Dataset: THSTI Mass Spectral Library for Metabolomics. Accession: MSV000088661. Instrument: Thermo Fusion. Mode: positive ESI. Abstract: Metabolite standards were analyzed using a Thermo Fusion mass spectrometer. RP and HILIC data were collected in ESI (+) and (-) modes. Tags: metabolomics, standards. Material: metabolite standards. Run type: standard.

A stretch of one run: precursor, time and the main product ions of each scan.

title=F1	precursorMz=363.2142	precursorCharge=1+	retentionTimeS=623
90.977 [100%]
261.136 [9%]
158.965 [7%]
279.147 [7%]
174.876 [6%]
117.025 [6%]
321.886 [6%]
157.824 [6%]
244.167 [6%]
195.093 [5%]
99.117 [5%]

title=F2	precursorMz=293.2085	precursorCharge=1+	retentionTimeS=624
95.050 [100%]
149.024 [98%]
151.113 [88%]
293.212 [50%]
90.977 [26%]
175.116 [24%]
288.766 [23%]
187.059 [22%]
133.102 [22%]

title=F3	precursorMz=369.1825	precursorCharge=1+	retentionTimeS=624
130.159 [100%]
123.118 [43%]
85.074 [40%]
56.009 [33%]
180.224 [30%]

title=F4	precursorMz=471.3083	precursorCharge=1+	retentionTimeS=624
471.308 [100%]
90.977 [6%]
220.935 [5%]
183.100 [5%]
246.945 [4%]
269.093 [4%]
118.118 [4%]
406.056 [3%]
242.250 [3%]
278.892 [3%]
155.030 [3%]
52.944 [3%]
182.875 [3%]
249.755 [3%]
122.996 [3%]
163.882 [3%]

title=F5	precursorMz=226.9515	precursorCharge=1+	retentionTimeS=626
90.977 [100%]
134.106 [9%]
105.071 [7%]
94.074 [6%]
81.071 [5%]
91.055 [5%]
211.132 [5%]
134.097 [5%]
62.003 [5%]

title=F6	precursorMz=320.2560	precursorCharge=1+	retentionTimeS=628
320.257 [100%]
184.890 [57%]
192.244 [33%]
87.114 [32%]
172.194 [29%]

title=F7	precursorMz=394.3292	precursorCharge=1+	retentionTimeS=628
394.328 [100%]
123.118 [29%]
106.868 [20%]
134.122 [17%]

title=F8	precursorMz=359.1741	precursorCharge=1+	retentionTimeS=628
257.142 [100%]
275.153 [53%]
239.133 [13%]
95.086 [8%]
145.050 [5%]
131.002 [5%]
263.851 [5%]
289.172 [4%]
215.025 [4%]
239.897 [4%]
186.806 [4%]

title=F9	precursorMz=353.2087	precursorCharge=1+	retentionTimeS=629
97.102 [100%]
90.977 [93%]
83.086 [49%]
81.071 [45%]
353.212 [42%]
95.086 [40%]
298.913 [32%]
80.949 [28%]
125.908 [25%]

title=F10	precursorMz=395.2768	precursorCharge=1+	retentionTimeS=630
395.277 [100%]
202.108 [6%]
123.117 [5%]
157.102 [5%]
95.086 [4%]
231.256 [4%]
119.988 [4%]
81.070 [4%]
377.852 [4%]
393.713 [4%]
147.906 [4%]
226.801 [4%]
72.011 [4%]
151.917 [4%]
80.919 [3%]

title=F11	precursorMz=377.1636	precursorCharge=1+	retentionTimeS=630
307.158 [100%]
377.164 [97%]
295.158 [52%]
293.143 [45%]
349.169 [32%]
84.960 [28%]
325.171 [18%]
277.150 [8%]
275.134 [7%]
367.181 [5%]
232.929 [5%]
88.990 [4%]
289.148 [4%]
311.153 [4%]
240.040 [4%]
168.206 [4%]

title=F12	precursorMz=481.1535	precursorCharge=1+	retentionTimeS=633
119.086 [100%]
347.084 [27%]
84.960 [24%]
239.060 [13%]
221.050 [10%]
259.066 [8%]
481.157 [7%]
90.977 [7%]
143.002 [6%]
263.062 [6%]
251.060 [6%]
372.181 [6%]
128.987 [5%]
237.045 [5%]
99.965 [5%]
75.956 [5%]
182.999 [5%]
98.976 [5%]
217.258 [5%]

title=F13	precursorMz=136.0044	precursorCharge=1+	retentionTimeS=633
84.960 [100%]
88.991 [53%]
107.001 [39%]
91.055 [21%]
102.971 [9%]
95.050 [4%]
121.018 [4%]
92.058 [3%]
103.007 [3%]
91.979 [3%]
105.071 [3%]
59.028 [2%]

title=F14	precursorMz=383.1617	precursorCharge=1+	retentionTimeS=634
325.208 [100%]
119.086 [91%]
84.960 [55%]
202.109 [54%]
123.118 [50%]
343.219 [45%]
95.086 [35%]
145.051 [35%]
84.081 [34%]
303.201 [28%]
216.124 [28%]
377.879 [26%]
220.793 [25%]

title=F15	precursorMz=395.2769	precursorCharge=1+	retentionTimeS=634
395.277 [100%]
365.284 [19%]
284.333 [4%]
193.102 [4%]
209.134 [4%]
145.050 [3%]
321.261 [3%]
198.011 [3%]
105.034 [3%]
123.118 [3%]
61.947 [3%]
274.051 [2%]
213.852 [2%]
140.090 [2%]
51.932 [2%]
50.995 [2%]

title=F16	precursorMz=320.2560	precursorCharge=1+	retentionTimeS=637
107.086 [100%]
320.258 [92%]
108.089 [88%]
170.095 [48%]
153.811 [43%]
246.742 [39%]

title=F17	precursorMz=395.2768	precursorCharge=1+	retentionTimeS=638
395.277 [100%]
123.118 [5%]
365.286 [5%]
193.888 [3%]
70.085 [3%]
390.866 [3%]
119.046 [3%]

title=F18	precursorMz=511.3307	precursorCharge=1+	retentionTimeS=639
203.023 [100%]
343.180 [91%]
185.012 [37%]
325.169 [28%]
221.034 [26%]
361.190 [9%]
344.183 [8%]
357.196 [7%]
90.977 [7%]
217.038 [7%]
200.201 [3%]
220.935 [3%]
338.342 [2%]
249.148 [2%]
167.002 [2%]

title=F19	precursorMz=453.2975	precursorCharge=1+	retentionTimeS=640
453.298 [100%]
435.288 [35%]
206.051 [5%]
353.656 [5%]
219.771 [5%]
312.991 [5%]
265.281 [5%]

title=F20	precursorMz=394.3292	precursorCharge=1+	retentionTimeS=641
394.329 [100%]
123.117 [22%]
304.081 [16%]
387.912 [13%]
50.978 [12%]
110.057 [11%]
98.969 [11%]
100.069 [10%]

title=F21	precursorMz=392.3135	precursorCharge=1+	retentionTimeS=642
392.313 [100%]
149.025 [27%]
369.794 [7%]
222.161 [7%]
232.930 [7%]
102.016 [6%]
60.964 [5%]

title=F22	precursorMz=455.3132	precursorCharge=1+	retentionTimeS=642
455.313 [100%]
437.305 [8%]
90.977 [3%]
375.236 [2%]
115.896 [2%]
73.088 [2%]
242.857 [2%]
104.084 [2%]

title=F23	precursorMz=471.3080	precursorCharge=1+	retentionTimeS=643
409.272 [100%]
471.306 [52%]
311.162 [35%]
453.302 [16%]
410.278 [15%]
163.074 [14%]
381.280 [13%]
439.285 [12%]
367.264 [12%]
411.288 [6%]
90.977 [6%]
220.935 [5%]
341.174 [5%]
411.254 [5%]
297.148 [4%]
243.101 [4%]
245.117 [4%]
441.935 [3%]
280.916 [3%]
369.158 [3%]
187.176 [3%]
423.295 [3%]
119.048 [3%]
458.138 [3%]
459.676 [3%]
332.223 [3%]
172.202 [3%]
282.892 [3%]
92.067 [3%]
59.041 [3%]
262.781 [2%]

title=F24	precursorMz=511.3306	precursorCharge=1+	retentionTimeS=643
203.023 [100%]
343.179 [76%]
185.012 [31%]
221.033 [29%]
325.169 [25%]
217.039 [8%]
361.191 [8%]
344.182 [6%]
90.977 [6%]
357.195 [5%]
167.002 [2%]

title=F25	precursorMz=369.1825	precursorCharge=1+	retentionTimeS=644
143.048 [100%]
131.087 [40%]
109.102 [30%]
246.842 [30%]
64.943 [28%]
209.842 [27%]
256.267 [25%]
128.908 [25%]
201.933 [24%]

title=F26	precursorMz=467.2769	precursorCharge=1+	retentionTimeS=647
467.277 [100%]
394.300 [37%]
376.289 [22%]
449.268 [4%]
422.297 [4%]
327.195 [3%]
439.284 [2%]
51.919 [2%]
286.755 [2%]
120.150 [2%]
203.161 [2%]
355.261 [2%]
53.003 [2%]
311.918 [2%]
408.315 [2%]
186.176 [2%]
184.173 [2%]
203.836 [1%]
203.846 [1%]

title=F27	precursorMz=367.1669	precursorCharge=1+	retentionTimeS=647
335.192 [100%]
90.977 [46%]
326.117 [33%]
95.086 [32%]
353.202 [31%]
209.206 [29%]
303.061 [28%]
343.699 [25%]
75.886 [23%]

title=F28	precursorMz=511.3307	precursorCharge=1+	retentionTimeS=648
203.023 [100%]
343.179 [81%]
185.012 [34%]
325.169 [28%]
221.033 [25%]
217.039 [9%]
361.190 [7%]
90.977 [7%]
344.183 [6%]
357.196 [6%]

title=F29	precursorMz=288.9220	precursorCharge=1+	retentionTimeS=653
90.977 [100%]
173.518 [16%]
173.528 [12%]
161.953 [3%]
53.954 [3%]
68.815 [2%]
54.644 [2%]
62.314 [2%]
69.858 [2%]
88.415 [2%]
96.807 [2%]
71.386 [2%]

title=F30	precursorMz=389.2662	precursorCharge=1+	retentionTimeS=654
389.266 [100%]
90.977 [9%]
282.832 [6%]
305.015 [6%]
173.038 [6%]
136.002 [6%]
132.930 [5%]
308.249 [5%]
101.957 [5%]

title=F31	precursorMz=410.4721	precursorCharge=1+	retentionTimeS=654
410.472 [100%]
119.086 [13%]
343.222 [12%]
277.077 [8%]
90.977 [7%]
84.960 [3%]
181.103 [2%]
63.915 [2%]
357.780 [2%]
210.042 [2%]
218.049 [2%]
228.969 [1%]

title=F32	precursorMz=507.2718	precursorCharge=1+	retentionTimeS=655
507.276 [100%]
359.183 [3%]
381.189 [1%]
200.201 [1%]

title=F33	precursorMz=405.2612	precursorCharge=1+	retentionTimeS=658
329.211 [100%]
245.117 [94%]
150.991 [75%]
373.238 [71%]
359.222 [62%]
343.226 [29%]
166.986 [29%]
95.086 [23%]
271.205 [22%]
148.975 [21%]
194.981 [19%]
360.328 [19%]
315.231 [19%]
80.948 [18%]
358.249 [18%]
57.005 [18%]
90.977 [18%]
243.795 [17%]
362.727 [16%]
139.917 [15%]

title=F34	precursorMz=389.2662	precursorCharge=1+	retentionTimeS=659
286.177 [100%]
285.174 [46%]
389.266 [36%]
304.188 [34%]
287.183 [24%]
268.166 [16%]
305.193 [9%]
303.187 [9%]
267.166 [9%]
300.195 [4%]
131.003 [4%]
112.992 [3%]
269.172 [2%]
90.977 [2%]
299.191 [2%]
374.871 [2%]

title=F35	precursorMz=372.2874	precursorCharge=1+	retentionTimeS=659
161.030 [100%]
162.032 [34%]
163.027 [19%]
133.036 [18%]
143.020 [6%]
372.287 [3%]
90.977 [3%]
151.046 [3%]
306.222 [2%]
305.220 [2%]

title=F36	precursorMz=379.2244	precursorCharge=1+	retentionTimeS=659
379.225 [100%]
127.038 [21%]
243.233 [5%]
260.198 [5%]
376.148 [4%]
323.831 [4%]
297.781 [4%]
265.029 [4%]

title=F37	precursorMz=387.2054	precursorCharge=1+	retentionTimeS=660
285.174 [100%]
303.184 [29%]
267.163 [19%]
299.189 [8%]
286.177 [6%]
131.002 [4%]
112.991 [3%]
317.200 [2%]
149.012 [2%]

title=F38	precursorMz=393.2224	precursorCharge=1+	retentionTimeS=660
90.977 [100%]
276.194 [16%]
325.235 [11%]
94.027 [10%]
277.199 [6%]
273.182 [5%]
81.019 [3%]
290.172 [3%]

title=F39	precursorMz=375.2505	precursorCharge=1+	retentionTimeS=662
375.250 [100%]
90.977 [10%]
358.332 [9%]
69.998 [8%]
142.019 [8%]
51.051 [8%]
113.083 [8%]

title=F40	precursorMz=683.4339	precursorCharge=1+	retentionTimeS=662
683.435 [100%]
75.936 [3%]
597.330 [1%]
298.826 [1%]
604.935 [1%]
297.169 [1%]
74.906 [1%]
290.693 [1%]
